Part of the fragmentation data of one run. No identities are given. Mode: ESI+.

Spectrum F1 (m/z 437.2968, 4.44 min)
59.0620 7
214.9494 4
256.9630 32
268.8880 6
270.9319 4
274.9735 9
316.9971 6
377.0060 7
377.2702 100
377.3072 5
395.2891 16

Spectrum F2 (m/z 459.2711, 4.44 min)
256.1533 9
332.9959 20
338.9666 100

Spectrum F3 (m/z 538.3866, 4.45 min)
207.0310 25
209.0124 7
223.0642 100
225.0389 19
225.0645 4
281.0497 61
282.0608 4
299.0606 36
397.3583 13
415.0351 4
503.1118 14
520.3633 4
521.1111 41
538.3807 23

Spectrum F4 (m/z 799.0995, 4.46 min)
184.0780 7
217.0196 54
411.0477 100
527.0067 9
605.0684 26
605.0972 16
655.1277 13
780.5728 14
799.1033 18

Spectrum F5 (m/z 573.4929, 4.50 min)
195.0343 7
217.0231 3
346.3193 1
364.3189 3
411.0402 6
430.3660 10
430.3889 1
434.3597 2
500.4117 5
513.1887 3
513.2926 2
556.4567 1
573.4990 100

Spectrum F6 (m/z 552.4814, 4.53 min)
133.0816 16
283.1700 3
385.3560 6
436.3101 6
445.1183 13
534.2925 4
535.4486 32
552.4758 100

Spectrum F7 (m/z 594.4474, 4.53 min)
184.0725 47
195.0350 2
256.9667 18
274.9622 2
274.9835 4
487.0756 3
532.2195 3
534.2648 3
534.2936 10
552.2878 5
576.4370 3
577.3936 2
577.4482 2
594.4466 100

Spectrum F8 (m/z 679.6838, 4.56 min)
303.3061 5
304.3112 7
322.3238 5
323.3203 10
324.3281 13
338.3394 18
339.3461 75
340.3482 100
341.0901 11
341.3520 66
342.0981 11
342.3560 23
517.4789 5
679.6866 82

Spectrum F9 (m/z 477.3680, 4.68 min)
59.0636 100
123.0532 9
128.9580 15
195.0279 4

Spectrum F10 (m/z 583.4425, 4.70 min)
59.0621 4
116.9671 15
195.0358 100
329.0132 10
371.0545 97
389.0641 52
565.0776 27

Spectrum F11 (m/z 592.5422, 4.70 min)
488.3558 41
534.3529 100
592.5345 58

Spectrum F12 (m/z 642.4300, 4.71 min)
105.0720 12
129.0555 6
239.2376 16
254.0981 7
367.2989 5
371.0532 7
385.2954 52
487.3420 43
492.2981 4
504.4626 4
505.3497 85
625.4111 64
625.4547 10
642.4341 100

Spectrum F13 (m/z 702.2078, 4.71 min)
73.0475 4
223.0638 21
267.0003 15
281.0520 22
297.0864 19
299.0593 7
341.0202 37
355.0675 70
359.0260 10
371.0983 69
429.0898 39
445.1191 41
535.9482 4
702.2089 100

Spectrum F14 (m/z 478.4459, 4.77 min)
59.0636 100
60.0625 5
60.0703 5
121.0641 6
151.0961 22
241.1596 67
297.2184 61
347.1999 20
349.2156 18
371.1005 9
375.3448 59
403.2711 5
405.2745 23
461.4178 11

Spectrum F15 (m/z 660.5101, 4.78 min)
184.0737 100
660.5145 50

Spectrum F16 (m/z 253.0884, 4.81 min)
59.0634 34
116.9686 67
134.9790 6
152.9890 4
195.0363 100
253.0884 12

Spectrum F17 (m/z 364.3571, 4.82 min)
55.0557 13
69.0737 12
81.0754 2
83.0873 13
95.0872 16
107.0863 2
123.1212 5
135.1151 5
198.9726 6
329.2401 4
347.2955 8
347.3250 61
347.3422 12
364.3543 100

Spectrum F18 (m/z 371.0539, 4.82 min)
59.0639 8
116.9676 73
134.9814 3
195.0366 98
293.0040 42
311.0118 24
329.0062 43
329.0139 15
349.2036 5
353.0395 20
371.0570 100

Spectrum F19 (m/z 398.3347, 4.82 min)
71.0887 5
81.0728 38
123.1183 61
135.1184 13
361.7935 22
363.3562 11
381.3794 100

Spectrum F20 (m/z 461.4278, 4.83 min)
59.0626 65
59.0750 9
159.1141 43
160.0742 57
265.0900 37
296.9551 39
338.9990 21
384.3196 100
426.3606 23
426.3810 23

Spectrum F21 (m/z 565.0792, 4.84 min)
116.9707 3
195.0385 27
268.9505 4
329.0086 24
371.0562 100
547.4459 4
565.0853 9

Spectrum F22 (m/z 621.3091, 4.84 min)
195.0356 3
215.1361 6
223.0492 3
245.0049 3
279.1144 10
397.0558 7
453.1240 12
473.0009 2
474.9889 4
509.1919 32
516.9485 4
561.3826 2
565.2498 25
621.3151 100

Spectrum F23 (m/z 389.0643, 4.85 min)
116.9681 28
134.9784 4
152.9870 3
195.0360 100
371.0534 22
389.0656 8

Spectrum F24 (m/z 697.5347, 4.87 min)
59.0643 4
430.3675 7
503.4532 100
503.5015 3
697.5331 68

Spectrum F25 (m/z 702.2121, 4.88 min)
223.0640 14
266.9978 9
281.0495 17
297.0807 10
299.0584 5
341.0187 28
355.0695 67
359.0272 6
371.1013 68
429.0877 38
445.1202 43
667.1758 17
685.1804 6
702.2114 100

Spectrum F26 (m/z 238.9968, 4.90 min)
105.0300 5
105.0344 30
116.9682 57
163.0818 58
238.9990 100

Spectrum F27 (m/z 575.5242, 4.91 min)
123.1197 7
195.0378 5
292.2031 8
381.3386 22
444.3868 17
502.4476 5
517.4701 93
540.4450 6
557.5056 4
558.4615 100

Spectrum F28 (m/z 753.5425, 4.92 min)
184.0736 11
195.0353 14
237.0855 24
444.3834 7
517.4709 100
753.5379 45

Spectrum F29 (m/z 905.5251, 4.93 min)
195.0333 7
371.0515 8
389.0689 7
517.4713 100
711.4951 33
888.4026 11

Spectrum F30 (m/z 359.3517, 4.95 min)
118.9216 7
136.9303 31
152.0614 11
154.9395 9
178.9795 14
216.9477 12
238.9996 30
257.0158 11
257.0436 11
298.9510 58
299.0290 21
316.9675 9
338.9655 13
342.0989 100

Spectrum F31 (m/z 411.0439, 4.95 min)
217.0178 100
232.9802 5
411.0412 10

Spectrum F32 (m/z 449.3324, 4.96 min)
59.0628 100
59.0830 5
116.9666 33
128.9514 8
195.0329 48
239.0047 21
389.0246 27

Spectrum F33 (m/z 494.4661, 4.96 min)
59.0621 81
364.1894 18
365.1764 100
408.2406 38
477.2911 31
477.3086 41

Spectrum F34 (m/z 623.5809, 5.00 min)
59.0632 13
195.0352 6
227.2146 2
253.0916 1
286.2484 15
337.2665 2
371.0563 19
429.0998 1
429.3775 1
529.4573 1
547.5202 16
563.1929 1
588.3273 1
623.5774 100

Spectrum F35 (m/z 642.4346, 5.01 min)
105.0712 13
385.2934 6
505.3500 7
625.4059 100
642.4346 38

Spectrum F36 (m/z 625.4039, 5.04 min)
105.0703 19
195.0362 32
237.0840 100
371.0538 18
371.0647 15
389.0666 34
431.1038 33
431.1263 12

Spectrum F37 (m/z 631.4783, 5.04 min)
59.0639 7
86.0952 3
104.1092 8
146.9781 5
195.0365 7
426.3912 6
443.3670 29
555.4065 15
570.5714 5
571.3687 20
572.3737 100
573.4362 9

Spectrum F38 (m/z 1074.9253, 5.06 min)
104.1088 2
517.4695 74
608.4671 10
609.4702 5
630.4400 5
1074.9147 100

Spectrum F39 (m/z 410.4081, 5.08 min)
59.0629 5
69.0718 4
115.0765 6
149.0237 53
167.0449 3
279.1595 8
322.3101 26
393.2199 12
393.2379 3
393.3342 21
393.3690 7
393.3787 12
393.3990 3
410.4080 100

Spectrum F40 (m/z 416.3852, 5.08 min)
57.0736 12
101.0595 20
111.0444 21
129.0540 33
222.1409 12
255.1955 100
299.1622 44
339.3316 15
357.2475 20
381.2307 21
399.2460 86
399.3087 16
399.3456 99
416.3887 33

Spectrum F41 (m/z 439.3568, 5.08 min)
59.0632 4
195.0340 48
214.9577 23
240.1522 33
253.0872 17
316.9071 9
318.9542 38
439.3528 100

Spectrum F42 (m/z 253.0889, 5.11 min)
59.0635 38
114.9528 3
116.9689 81
134.9794 7
195.0360 100
253.0893 10

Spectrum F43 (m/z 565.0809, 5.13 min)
116.9696 4
195.0356 23
268.9511 5
310.9996 4
329.0071 15
371.0539 100
565.0762 10

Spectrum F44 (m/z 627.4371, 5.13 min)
104.1084 13
116.9707 9
195.0335 14
195.0532 4
590.4540 15
597.8864 9
597.9106 4
627.4391 100

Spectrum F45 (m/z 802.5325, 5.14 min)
184.0724 21
590.4517 6
608.4592 100
722.5321 4
784.5732 9
802.5269 97

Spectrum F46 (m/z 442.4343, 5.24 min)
59.0632 100
407.2221 4
425.3664 5
442.4344 92

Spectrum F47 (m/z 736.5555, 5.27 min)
184.0729 24
542.4784 3
551.4941 9
595.4700 28
678.5067 100
736.5529 24

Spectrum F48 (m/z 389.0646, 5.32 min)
116.9684 31
134.9789 4
195.0364 100
371.0568 19
389.0664 6

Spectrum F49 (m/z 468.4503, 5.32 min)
59.0634 42
133.0839 24
177.1174 4
265.9695 5
283.1772 100
306.0056 16
364.0559 17
451.3519 39
468.4492 20

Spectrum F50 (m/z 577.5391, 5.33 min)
446.4212 4
519.4869 100
560.3875 3

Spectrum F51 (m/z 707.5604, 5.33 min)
59.0635 6
184.0713 100
185.0780 41
186.0789 11
262.2677 3
513.4702 44
519.5075 14
520.4907 23
524.4998 37
545.4902 73
545.5158 37
647.3504 30
648.4805 43
648.4973 36

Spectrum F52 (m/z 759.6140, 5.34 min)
184.0751 35
371.0521 23
519.4893 26
531.4891 11
532.5016 16
565.0903 4
565.3747 7
574.4919 17
574.5121 3
701.5622 100
742.5309 4

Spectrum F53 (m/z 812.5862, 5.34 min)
184.0742 44
519.5043 17
531.4761 16
599.5106 14
618.1763 22
618.5599 10
625.5099 17
626.5463 3
627.5214 42
727.5035 4
727.5245 11
754.5339 100
754.5610 22

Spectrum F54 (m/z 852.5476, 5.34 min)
575.5026 100
765.4416 4
765.4675 4
835.5312 14
852.5541 21

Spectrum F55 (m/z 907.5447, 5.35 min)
195.0360 6
371.0560 8
389.0629 7
519.4877 100
713.5147 33

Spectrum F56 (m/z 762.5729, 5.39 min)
184.0740 17
575.5045 4
576.5057 7
577.5085 38
704.5187 100
762.5667 21

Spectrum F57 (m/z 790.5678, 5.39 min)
184.0722 6
337.2725 77
339.2881 100
592.5596 11
601.5217 4
605.5452 42
605.5781 4
610.5826 10
649.5194 12
732.5441 6
755.5184 19
773.5164 26
773.5422 14
773.5876 9

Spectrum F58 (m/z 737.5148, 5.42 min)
543.4878 100
596.4733 25
737.5154 59

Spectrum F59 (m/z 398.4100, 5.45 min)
59.0634 100
71.0910 8
236.9689 7
340.3567 13
340.3710 6
345.3781 4
380.2779 9
398.4111 43

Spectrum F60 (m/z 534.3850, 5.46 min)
123.1164 34
124.1213 9
195.0365 43
393.3552 7
394.3719 22
395.3719 29
419.2262 4
433.4262 13
439.1180 5
460.4093 37
460.4401 8
461.4153 100
517.4877 5
532.8108 9

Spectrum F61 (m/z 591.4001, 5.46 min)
59.0619 7
195.0413 9
427.0159 3
503.0573 7
533.3496 100
533.5196 8
543.4739 13
591.3934 11

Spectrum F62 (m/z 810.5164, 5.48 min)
339.2880 5
616.1757 16
625.5154 100
669.4869 5
810.5240 78

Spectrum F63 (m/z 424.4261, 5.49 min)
59.0625 100
133.0854 4
239.1416 10
239.1544 20
355.2531 4
364.2536 15
406.3014 5
407.3365 26
407.3817 11

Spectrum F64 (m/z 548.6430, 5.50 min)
59.0633 17
123.1216 36
195.0341 68
475.4111 35
475.4262 71
475.4638 47
513.4189 12
513.4413 12
531.4229 100
533.4908 75

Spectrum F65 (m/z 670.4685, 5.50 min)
119.0876 30
169.0986 3
267.2664 8
385.3011 6
395.3148 10
413.3138 5
413.3327 6
515.3707 15
519.3681 4
533.3720 18
533.3865 9
653.4359 100
670.4630 55

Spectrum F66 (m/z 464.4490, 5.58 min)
85.1019 4
149.0220 5
149.0966 3
163.1107 3
165.0901 13
205.1209 4
289.1811 5
429.3715 100
447.3456 22

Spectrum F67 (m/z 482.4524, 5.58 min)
89.0597 10
133.0845 8
177.1033 7
195.0316 4
264.2701 100
282.2716 3
282.2834 10
283.1757 64
405.3708 8
446.4320 8
464.4492 70
464.4888 4
465.3767 32
465.4525 19

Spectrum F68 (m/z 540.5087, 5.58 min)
59.0619 34
59.0720 7
89.0603 4
89.0677 6
133.0860 3
177.1160 12
264.2690 5
327.1854 16
327.2018 80
523.4238 34
540.5110 100

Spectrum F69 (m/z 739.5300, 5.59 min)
545.5012 100
598.4899 19
739.5235 32

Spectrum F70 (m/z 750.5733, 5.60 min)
184.0737 26
330.2780 7
565.5163 7
692.5192 100

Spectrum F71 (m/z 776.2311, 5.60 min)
223.0647 6
266.9988 5
281.0510 15
297.0825 6
341.0178 13
355.0693 41
359.0322 3
371.0997 38
429.0891 22
445.1179 23
503.1072 15
519.1382 4
741.1899 14
776.2276 100

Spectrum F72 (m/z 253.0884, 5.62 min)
59.0633 49
88.9369 3
114.9526 3
116.9686 85
134.9785 7
195.0368 100
253.0920 9

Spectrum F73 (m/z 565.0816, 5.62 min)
195.0352 24
310.9978 6
329.0063 19
371.0552 100
565.0826 13

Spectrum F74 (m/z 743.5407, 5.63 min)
184.0732 12
306.2791 65
308.2945 34
533.4958 7
549.5374 8
564.4767 3
599.4875 15
599.5169 8
600.5046 95
628.5164 4
628.5338 7
726.5237 17
726.5502 28
743.5394 100

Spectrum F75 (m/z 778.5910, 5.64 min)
184.0740 21
355.0701 12
357.0692 10
371.1003 9
372.1074 8
373.1027 11
431.0861 6
447.1154 11
505.1045 6
595.4638 9
637.5203 7
719.4645 11
743.1957 8
778.5898 100

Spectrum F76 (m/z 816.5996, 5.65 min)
185.0992 6
229.0881 18
230.0969 3
325.2165 4
337.2175 3
431.2570 3
487.3201 10
658.4980 4
702.4861 4
758.5496 100

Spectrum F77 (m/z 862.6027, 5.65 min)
184.0721 9
585.5267 5
675.5487 4
676.5338 6
677.5443 68
802.4829 4
804.5530 100

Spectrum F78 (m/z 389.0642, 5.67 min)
116.9684 32
134.9782 4
195.0358 100
371.0533 21
389.0644 7

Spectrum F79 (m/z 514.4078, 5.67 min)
57.0715 5
115.0375 23
195.0364 5
451.4079 14
452.4039 14
514.4120 100

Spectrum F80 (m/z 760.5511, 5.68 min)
184.0732 9
575.5021 100
758.0728 3
760.5591 87

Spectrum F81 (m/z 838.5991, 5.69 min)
184.0737 12
651.5342 5
652.5392 9
653.5409 42
695.4973 4
696.5062 8
697.5055 60
780.5495 100

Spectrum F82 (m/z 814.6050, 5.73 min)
184.0733 13
756.5494 100
814.5990 18

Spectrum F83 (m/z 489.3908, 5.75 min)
131.0847 8
149.0954 7
165.0893 7
177.0922 19
191.1498 5
195.0340 5
219.1422 5
233.1528 8
237.0827 8
289.2122 6
317.2428 4
429.3699 92
431.1249 5
489.3914 100

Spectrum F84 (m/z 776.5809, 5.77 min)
184.0734 19
590.5225 4
591.5289 14
718.5359 100
776.5700 42

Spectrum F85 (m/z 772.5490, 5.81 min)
264.2701 22
385.2734 14
386.2841 14
387.2503 14
387.2757 18
545.5072 19
574.5051 14
589.4796 13
592.5071 44
599.4987 100
713.4720 14
725.5613 19
754.5605 64
755.5168 15

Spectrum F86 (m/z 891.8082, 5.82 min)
184.0732 15
612.5443 40
613.5383 41
614.5132 22
614.5480 75
697.4926 7
726.4761 11
727.5411 13
829.5253 16
831.5468 18
832.5702 10
833.5750 100
874.5692 33
891.8096 31

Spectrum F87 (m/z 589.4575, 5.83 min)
59.0635 19
123.1124 2
516.4306 3
531.4030 1
589.4633 100

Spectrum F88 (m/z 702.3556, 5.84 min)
184.0714 28
184.0836 7
223.0675 8
282.2791 67
297.1158 18
355.0685 100
371.0968 87

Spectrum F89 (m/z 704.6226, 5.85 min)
125.0003 5
184.0737 100
185.0767 35
686.5652 8
702.3123 5

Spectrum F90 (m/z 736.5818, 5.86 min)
164.0089 1
184.0726 24
573.4826 1
595.4697 4
595.5010 1
669.4598 1
678.5252 1
693.4469 2
706.5217 1
706.5451 2
726.5527 1
728.5253 1
736.5795 100

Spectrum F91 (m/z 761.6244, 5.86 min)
184.0735 29
703.5726 100
761.6221 14

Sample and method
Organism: Mus musculus
Method: positive ion mode
Genotype: db/db diabetic
Health: diabetic
Material: Sciatic Nerve
Title: Metabolomics Workbench ST000667 - GNPS - Diabetic Microvascular Plasma/Tissue Comparison
